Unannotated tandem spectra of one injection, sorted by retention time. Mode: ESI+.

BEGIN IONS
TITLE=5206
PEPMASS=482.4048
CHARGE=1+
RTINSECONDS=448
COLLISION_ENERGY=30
89.0600 100
214.1997 72
214.1878 67
302.7905 43
329.8044 43
133.0858 40
408.6849 39
441.2981 37
396.1239 35
181.1879 31
90.8634 31
END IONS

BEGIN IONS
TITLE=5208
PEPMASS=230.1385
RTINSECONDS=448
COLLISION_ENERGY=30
195.1379 100
147.0498 83
195.1021 67
177.1266 61
END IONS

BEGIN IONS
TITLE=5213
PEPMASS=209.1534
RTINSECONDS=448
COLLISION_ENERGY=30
209.1534 100
87.0443 25
END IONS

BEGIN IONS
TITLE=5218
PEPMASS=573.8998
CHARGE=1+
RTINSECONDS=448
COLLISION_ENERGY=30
214.9879 100
302.7930 38
201.0031 28
158.9518 28
502.2818 27
397.0086 27
214.9987 26
187.1308 26
END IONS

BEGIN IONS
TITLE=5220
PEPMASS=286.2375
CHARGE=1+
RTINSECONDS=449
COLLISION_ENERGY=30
213.1828 100
116.1154 84
58.0792 82
254.8307 82
203.1529 81
176.0530 78
END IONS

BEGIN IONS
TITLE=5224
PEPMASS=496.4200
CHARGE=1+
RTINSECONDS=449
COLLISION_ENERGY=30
302.7980 100
133.0856 47
89.0601 46
367.0062 26
340.3291 23
172.8182 23
98.9903 23
201.9489 23
249.9569 22
END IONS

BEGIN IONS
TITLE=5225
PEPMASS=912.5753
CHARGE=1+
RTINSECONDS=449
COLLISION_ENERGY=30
302.7954 100
702.7514 28
702.6866 27
91.9362 24
615.8383 23
890.5621 23
748.8098 22
94.9191 22
886.2385 22
366.9351 21
185.1079 20
END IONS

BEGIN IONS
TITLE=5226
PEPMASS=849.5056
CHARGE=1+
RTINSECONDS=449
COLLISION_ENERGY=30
302.7969 100
297.7437 87
519.0712 75
195.8697 74
831.6866 73
246.9718 69
346.0805 68
166.9915 68
END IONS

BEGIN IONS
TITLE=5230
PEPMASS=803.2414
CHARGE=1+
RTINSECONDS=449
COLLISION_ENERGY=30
302.7899 100
777.6027 34
676.2861 33
685.9873 31
221.1886 29
174.0186 28
391.4455 27
END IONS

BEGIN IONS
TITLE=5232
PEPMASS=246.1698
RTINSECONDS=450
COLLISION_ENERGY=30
84.9601 100
163.0268 57
59.9332 53
134.8917 49
214.0222 49
132.9076 48
75.9911 45
END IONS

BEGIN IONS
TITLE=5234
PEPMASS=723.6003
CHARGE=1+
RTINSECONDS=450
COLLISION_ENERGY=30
723.5994 100
210.9211 43
302.7890 14
62.0721 5
678.7502 5
709.0495 5
514.7435 4
601.3762 4
373.7115 4
202.8944 4
END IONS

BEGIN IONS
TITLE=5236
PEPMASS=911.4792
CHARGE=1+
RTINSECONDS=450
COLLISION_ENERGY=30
302.7853 100
509.2032 81
702.3654 54
527.2103 46
476.9690 36
397.4346 32
386.7368 32
162.8792 31
315.0827 30
100.9714 30
230.7417 29
82.0448 29
235.8453 28
END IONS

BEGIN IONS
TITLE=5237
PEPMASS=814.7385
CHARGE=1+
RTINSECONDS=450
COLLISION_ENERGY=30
114.1278 100
184.0732 67
302.7980 37
732.7796 28
277.8398 26
96.0970 23
END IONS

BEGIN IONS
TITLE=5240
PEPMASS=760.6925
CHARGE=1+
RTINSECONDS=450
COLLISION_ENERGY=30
384.3251 100
302.8013 38
302.7814 33
401.3511 28
701.5792 22
END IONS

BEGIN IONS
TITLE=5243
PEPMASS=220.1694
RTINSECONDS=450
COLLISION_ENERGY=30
220.1692 100
64.9900 9
81.0817 7
END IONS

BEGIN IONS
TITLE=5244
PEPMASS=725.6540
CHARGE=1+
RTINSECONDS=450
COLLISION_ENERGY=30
384.3249 100
302.7884 57
105.0702 33
551.2444 30
153.8881 28
495.5985 28
106.8910 27
349.6890 26
71.9783 24
END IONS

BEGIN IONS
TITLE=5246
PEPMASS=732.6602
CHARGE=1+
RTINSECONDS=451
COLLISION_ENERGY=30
384.3254 100
302.7995 94
89.0600 52
496.5803 35
141.0341 35
411.2895 34
165.0593 33
697.9795 32
255.9946 31
318.2286 30
586.9226 29
191.0956 29
411.1035 29
247.9179 28
401.4761 27
END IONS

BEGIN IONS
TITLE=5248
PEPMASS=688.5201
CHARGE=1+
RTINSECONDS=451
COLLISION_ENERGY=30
89.0600 100
302.7828 50
229.2041 44
302.7985 44
178.0772 44
305.9634 43
86.0439 42
132.9611 42
62.0520 42
498.4134 42
291.1364 41
185.9140 39
149.1121 38
74.0092 38
84.1133 38
63.8978 33
END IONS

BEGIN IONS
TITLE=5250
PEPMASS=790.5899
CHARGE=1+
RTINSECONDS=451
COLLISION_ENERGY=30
89.0602 100
302.7977 88
397.8441 82
496.0676 76
245.2054 76
133.0860 75
722.7258 72
202.0582 69
378.2506 66
157.9229 61
75.9204 60
66.0566 59
END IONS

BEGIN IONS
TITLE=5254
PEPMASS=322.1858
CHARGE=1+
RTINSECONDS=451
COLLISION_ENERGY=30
214.8939 100
302.7864 34
58.0144 27
283.2592 26
65.9110 25
END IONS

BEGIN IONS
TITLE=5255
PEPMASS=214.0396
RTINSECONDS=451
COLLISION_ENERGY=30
191.0237 100
214.0400 20
61.9800 11
130.1720 10
51.9443 9
54.8948 7
END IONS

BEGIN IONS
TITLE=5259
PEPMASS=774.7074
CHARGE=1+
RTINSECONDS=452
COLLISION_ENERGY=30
74.0970 100
384.3256 23
302.7875 15
412.3564 11
631.5657 9
626.2629 8
622.1755 8
62.0448 7
224.7782 7
281.1319 7
350.1175 7
129.8671 7
77.0459 7
292.8444 7
128.9112 6
436.4510 6
END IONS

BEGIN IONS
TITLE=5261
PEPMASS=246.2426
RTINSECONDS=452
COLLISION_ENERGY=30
246.2424 100
215.1478 63
84.9601 33
237.9079 22
187.0531 21
215.7624 19
62.0836 17
166.0275 16
END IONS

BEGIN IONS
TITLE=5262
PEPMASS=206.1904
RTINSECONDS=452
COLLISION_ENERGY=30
206.1900 100
188.1070 22
183.0377 19
160.0967 10
140.8764 10
77.9512 10
192.0641 10
93.0842 9
END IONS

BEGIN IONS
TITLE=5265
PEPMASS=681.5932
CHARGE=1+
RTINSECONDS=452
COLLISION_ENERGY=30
381.3834 100
100.1124 30
364.3567 27
645.6287 21
214.8628 8
END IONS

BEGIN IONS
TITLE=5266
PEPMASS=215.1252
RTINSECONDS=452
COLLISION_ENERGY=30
215.1258 100
213.2660 74
192.8761 16
62.0036 16
202.8978 15
76.8790 15
74.8859 15
202.0840 14
END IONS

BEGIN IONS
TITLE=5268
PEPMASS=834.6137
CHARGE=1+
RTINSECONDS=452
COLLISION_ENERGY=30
302.7987 100
100.0485 87
526.0384 85
702.2538 79
147.0459 77
120.9472 75
71.9953 70
190.8294 70
END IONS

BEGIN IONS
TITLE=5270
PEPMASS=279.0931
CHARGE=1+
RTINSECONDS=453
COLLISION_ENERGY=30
279.0932 100
149.0230 16
215.0278 8
219.0559 8
63.0452 7
76.9834 6
221.7996 6
241.8214 6
END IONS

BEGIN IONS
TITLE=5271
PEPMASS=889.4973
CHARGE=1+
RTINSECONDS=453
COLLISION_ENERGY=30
302.7885 100
407.2538 75
63.0158 52
596.1706 48
84.9373 47
539.9039 46
END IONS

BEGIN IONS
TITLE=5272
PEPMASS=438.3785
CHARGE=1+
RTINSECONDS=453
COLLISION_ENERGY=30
213.7897 100
89.0602 29
302.7875 27
69.0981 26
258.9238 23
54.9160 22
87.8724 22
85.0769 21
73.0955 21
102.9023 21
51.9240 20
END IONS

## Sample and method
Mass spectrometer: Thermo Q Exactive HF-X Orbitrap
Study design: Hep3B liver cells expressing wild type or I148M mutant PNPLA3 were grown with or without oleic acid to study effects on the cellular lipidome. The design crosses genotype with oleic acid supplementation, with three biological replicates and technical injections each.
Sample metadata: method: data-dependent MS2, positive mode; run type: pooled QC; chromatography: Reversed phase; Thermo Accucore C30 (150 x 2.1mm,2.6um); material: Hep3B Cells
Study: Hep3B PNPLA3 wild type and PNPLA3(I148M) lipidomics
